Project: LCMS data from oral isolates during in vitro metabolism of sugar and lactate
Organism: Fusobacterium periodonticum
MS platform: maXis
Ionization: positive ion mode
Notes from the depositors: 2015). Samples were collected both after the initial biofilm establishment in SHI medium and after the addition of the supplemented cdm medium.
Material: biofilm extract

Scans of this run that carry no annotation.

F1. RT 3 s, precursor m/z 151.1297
+++ (> 40 %): [135.103]
++ (10–40 %): [151.130; 134.096; 136.108; 132.003]
+ (≤ 10 %): [120.081; 109.066; 121.085; 135.019; 103.059; 115.960; 134.008; 148.113; 132.080]

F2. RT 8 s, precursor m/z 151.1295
+++ (> 40 %): [135.104]
++ (10–40 %): [134.096; 136.107; 151.131]
+ (≤ 10 %): [120.080; 110.008; 91.056; 122.093; 108.991; 119.070; 132.002; 105.062; 118.063; 137.112; 128.023; 134.941; 97.079; 109.089; 122.060; 138.091; 93.072; 148.113]

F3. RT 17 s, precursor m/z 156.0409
+++ (> 40 %): [156.042]
++ (10–40 %): [112.052; 124.069; 138.054; 113.046]
+ (≤ 10 %): [125.071; 107.022]

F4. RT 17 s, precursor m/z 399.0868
+++ (> 40 %): [219.027; 180.905]
++ (10–40 %): [158.920; 220.027; 182.904; 182.908; 98.920]
+ (≤ 10 %): [160.036; 220.049; 221.020; 217.071; 278.826; 216.982; 96.921; 322.839; 202.882; 218.921; 221.084; 343.835; 218.879; 183.866; 218.042]

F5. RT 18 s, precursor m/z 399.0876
+++ (> 40 %): [219.026; 180.902]
++ (10–40 %): [221.025; 221.001; 220.024; 216.881; 217.068]
+ (≤ 10 %): [160.037; 158.919; 203.051; 198.971; 284.893; 217.028; 221.071; 382.145; 177.028; 282.848; 171.146; 182.898; 207.013; 218.073; 304.029]

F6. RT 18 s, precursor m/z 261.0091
+++ (> 40 %): [203.052; 259.129; 164.930; 229.032; 137.069]
++ (10–40 %): [169.100; 126.077; 152.088; 215.132; 167.078; 201.041; 155.087; 111.051; 168.093; 98.982; 152.070; 153.063; 170.101; 243.043; 231.026; 244.118; 123.054]

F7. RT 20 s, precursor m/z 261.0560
+++ (> 40 %): [261.058]
++ (10–40 %): [98.983; 229.031; 203.050; 259.129; 216.120; 164.930; 163.059; 244.118; 146.089; 243.093; 118.085]
+ (≤ 10 %): [234.138; 243.047; 198.123; 245.109; 230.032; 168.085; 123.054; 199.022; 137.071; 196.066]

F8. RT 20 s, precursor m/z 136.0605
+++ (> 40 %): [136.062]
++ (10–40 %): [119.035]
+ (≤ 10 %): [120.080; 92.025; 121.087; 122.093; 134.091; 110.034; 134.031; 94.038; 120.039; 107.051; 106.060]

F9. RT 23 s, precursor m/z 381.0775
+++ (> 40 %): [203.052]
++ (10–40 %): [381.080]
+ (≤ 10 %): [204.058; 221.059; 202.070; 235.123; 211.110; 294.062; 379.171; 141.072; 157.048; 247.124; 127.057; 198.081; 220.037; 159.029; 205.064; 221.957; 228.985; 361.166; 133.953; 180.904]

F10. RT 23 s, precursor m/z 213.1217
+++ (> 40 %): [213.123]
++ (10–40 %): [116.068; 133.083; 153.070; 155.085; 197.036; 137.068; 121.076; 159.070]
+ (≤ 10 %): [168.117; 206.009; 136.933; 154.074; 144.081; 151.085; 158.992; 176.075; 196.065; 126.045; 137.045; 183.113; 197.126]

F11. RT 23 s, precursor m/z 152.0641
+++ (> 40 %): [150.127; 135.103]
++ (10–40 %): [134.095; 150.077; 136.106; 135.031]
+ (≤ 10 %): [120.081; 136.014; 110.033; 107.072; 119.016; 105.068; 121.086; 149.117; 123.067; 134.044; 123.090; 122.081; 147.001; 104.053; 128.983; 133.028]

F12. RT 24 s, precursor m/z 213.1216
+++ (> 40 %): [213.122]
++ (10–40 %): [184.109; 116.069; 148.042; 211.146; 195.077; 197.036; 151.036; 117.068; 135.056; 125.070; 153.990; 152.038; 137.069; 162.015]
+ (≤ 10 %): [118.078; 154.114; 167.116; 168.113; 178.030; 154.937; 168.004]

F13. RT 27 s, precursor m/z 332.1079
+++ (> 40 %): [332.109; 203.053]
++ (10–40 %): [136.931; 199.105; 132.102; 288.103; 269.072; 330.116; 153.096]
+ (≤ 10 %): [105.036; 213.087; 187.105; 188.944; 237.003; 257.141; 143.084; 186.023; 157.098; 120.058; 110.070; 154.087; 166.956]

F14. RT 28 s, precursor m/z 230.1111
+++ (> 40 %): [230.115]
++ (10–40 %): [168.010; 214.016; 158.030; 132.103; 211.141; 140.018; 184.110; 139.084; 141.064; 189.054; 207.016; 169.022; 112.072; 110.011]
+ (≤ 10 %): [136.931; 153.095; 168.084; 183.079; 156.032; 143.002; 173.959]

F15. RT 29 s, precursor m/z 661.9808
+++ (> 40 %): [659.981]
++ (10–40 %): [357.178; 543.240; 346.137; 398.824; 645.272]
+ (≤ 10 %): [570.627; 255.032; 327.068; 268.015; 195.086; 358.180; 389.151; 521.051; 338.064; 463.148; 433.954; 272.057; 348.845; 522.533; 403.034; 597.079]

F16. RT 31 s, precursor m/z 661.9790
+++ (> 40 %): [659.982; 187.108]
++ (10–40 %): [244.136; 627.252; 456.916; 484.675; 228.080; 589.753; 260.130; 330.087; 203.100; 468.840; 659.271; 303.047; 385.133; 268.142; 424.816; 442.214; 460.061; 506.126; 189.157; 245.026]

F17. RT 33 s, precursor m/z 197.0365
+++ (> 40 %): [197.036; 151.032]
++ (10–40 %): [137.017; 153.101; 138.017]
+ (≤ 10 %): [152.037; 181.098; 126.019; 125.067; 98.984; 118.917; 153.028; 154.942; 136.929; 136.014; 151.085; 163.087; 124.020; 156.087; 111.055; 195.083; 178.899]

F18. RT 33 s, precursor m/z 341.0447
+++ (> 40 %): [341.048; 295.043; 142.051]
++ (10–40 %): [174.021; 209.088; 98.058; 187.103; 313.054; 310.992; 176.025; 102.057; 151.981; 243.132; 294.984; 128.035; 152.055; 96.052; 308.102; 160.057; 98.002; 116.017; 116.075]

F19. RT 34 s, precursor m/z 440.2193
+++ (> 40 %): [440.222]
+ (≤ 10 %): [199.112; 213.125; 241.030; 254.156; 198.077; 169.063; 212.140; 317.131; 196.060; 295.127; 420.515; 164.936; 245.110; 268.964; 175.118; 304.087; 354.930; 438.206; 144.064; 287.067; 288.140]

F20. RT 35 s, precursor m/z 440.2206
+++ (> 40 %): [440.223]
++ (10–40 %): [155.083; 158.090; 260.114; 255.144]
+ (≤ 10 %): [333.019; 365.107; 387.892; 176.996; 213.123; 423.216; 370.994; 140.079; 169.060; 199.117; 251.047; 243.039; 263.011; 225.126; 251.145; 325.159; 383.187]

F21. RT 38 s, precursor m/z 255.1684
+++ (> 40 %): [255.170]
++ (10–40 %): [155.081; 185.089]
+ (≤ 10 %): [195.113; 169.096; 154.071; 153.064; 225.162; 121.072; 149.069; 226.166; 186.095; 126.076; 137.072; 193.045; 224.152; 139.087; 208.148; 172.957; 235.033; 113.004; 150.078]

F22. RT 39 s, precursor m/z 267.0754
+++ (> 40 %): [267.077; 120.079; 203.077]
++ (10–40 %): [222.112; 166.083; 162.091; 144.081; 132.080; 169.099; 133.063; 265.076; 136.928; 226.957; 131.050; 204.030; 158.120; 121.992; 134.098; 234.140; 250.039; 130.064; 149.112]

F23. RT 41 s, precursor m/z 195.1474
+++ (> 40 %): [195.150; 136.931; 154.937]
++ (10–40 %): [169.131; 118.917; 125.069; 107.042; 150.049; 135.093; 170.012; 160.915; 164.997; 107.057; 159.107; 123.027; 136.075; 159.032; 149.059; 154.072; 187.015; 129.023; 164.053]

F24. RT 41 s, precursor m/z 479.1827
+++ (> 40 %): [204.087; 138.054]
++ (10–40 %): [168.066; 144.068; 186.075; 386.979; 126.054; 153.065; 397.039; 429.121; 318.927; 452.684; 196.060; 139.056; 265.084; 350.058; 126.860; 186.933; 237.079; 125.149; 273.849; 384.103]

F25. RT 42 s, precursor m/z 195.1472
+++ (> 40 %): [195.148; 136.929]
++ (10–40 %): [154.942; 144.957; 95.064; 107.060; 170.911; 98.983; 190.960; 137.066; 128.019; 137.104; 165.133; 118.921; 172.949; 134.029; 166.037; 125.068; 169.131; 167.072; 174.992; 155.126]

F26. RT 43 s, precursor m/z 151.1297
+++ (> 40 %): [135.103]
++ (10–40 %): [134.096; 136.107; 151.129]
+ (≤ 10 %): [132.003; 133.973; 99.040; 103.055; 118.922; 134.126; 119.073; 110.008; 122.104; 148.108; 106.062; 135.030; 120.078; 146.027; 149.117; 121.081; 132.082; 135.077]

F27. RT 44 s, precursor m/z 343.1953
+++ (> 40 %): [187.107]
++ (10–40 %): [343.195; 163.058; 188.111; 163.079; 258.086; 244.128; 291.036; 263.014; 129.093; 341.175; 246.980; 308.923; 182.968; 138.079; 254.148; 252.136; 295.110; 172.074; 297.020]
+ (≤ 10 %): [150.020; 165.066]

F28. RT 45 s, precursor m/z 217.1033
+++ (> 40 %): [217.104]
++ (10–40 %): [200.082; 118.920; 213.113; 136.934; 101.096; 210.896; 163.938; 172.952; 100.986; 170.085; 181.129; 113.036]
+ (≤ 10 %): [191.131; 170.909; 197.096; 156.084; 186.091; 196.032; 155.086; 181.099; 215.131]

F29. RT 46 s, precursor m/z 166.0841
+++ (> 40 %): [120.080]
++ (10–40 %): [103.055; 121.078; 149.964; 137.071]
+ (≤ 10 %): [158.065; 128.985; 102.049; 118.067; 166.087; 151.096; 125.954; 135.107; 125.981; 131.050; 92.047; 125.022; 122.082; 151.999; 144.005; 150.093; 154.940]

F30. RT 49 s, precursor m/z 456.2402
+++ (> 40 %): [456.243]
++ (10–40 %): [171.074; 118.087; 268.083; 346.904; 405.903; 222.040; 201.992; 392.149; 444.696; 417.155; 114.053; 189.084; 260.127; 437.182; 143.083; 452.972; 263.101; 363.136; 368.140; 215.117; 281.012]
